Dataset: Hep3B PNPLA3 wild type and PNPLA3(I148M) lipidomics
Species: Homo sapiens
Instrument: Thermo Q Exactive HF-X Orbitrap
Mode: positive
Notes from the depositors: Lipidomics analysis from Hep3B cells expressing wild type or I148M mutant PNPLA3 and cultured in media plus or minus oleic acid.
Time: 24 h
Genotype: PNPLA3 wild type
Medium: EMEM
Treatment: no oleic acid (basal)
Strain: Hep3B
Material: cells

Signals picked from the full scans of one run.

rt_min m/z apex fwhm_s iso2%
12.17 901.579 1.1e6 5 -
12.17 666.659 9.2e5 20 -
12.17 693.687 8.5e5 6 -
12.17 643.565 7.5e5 10 -
12.19 681.650 4.6e6 31 -
12.19 886.632 3.2e6 16 -
12.19 641.549 2.1e6 7 -
12.19 860.541 1.0e6 9 -
12.19 790.591 5.9e5 10 -
12.20 776.544 7.1e6 15 14
12.20 482.405 1.2e6 31 -
12.20 1628.111 7.0e5 7 -
12.20 936.647 5.5e5 6 -
12.23 887.635 2.1e6 15 -
12.23 723.602 1.4e6 23 -
12.23 702.652 1.1e6 29 -
12.23 858.523 6.8e5 8 -
12.23 700.606 5.8e5 13 -
12.23 719.609 5.7e5 12 -
12.23 861.544 5.5e5 10 -
12.25 745.656 1.4e6 17 -
12.25 665.598 1.3e6 30 -
12.25 657.593 9.7e5 23 -
12.25 728.521 6.5e5 20 -
12.25 313.321 5.8e5 21 -
12.26 820.581 3.7e6 12 -
12.26 844.584 2.8e6 10 19
12.26 682.653 2.3e6 28 -
12.26 683.608 1.6e6 19 -
12.26 496.421 8.2e5 35 -
12.27 685.624 7.4e6 31 -
12.27 570.458 1.8e6 32 -
12.27 274.274 1.4e6 21 -
12.27 801.610 1.3e6 12 -
12.27 699.603 1.0e6 16 -
12.27 718.646 1.0e6 23 -
12.27 802.560 8.8e5 25 -
12.27 608.525 6.8e5 5 -
12.27 615.487 6.2e5 21 -
12.29 848.617 1.8e6 28 26
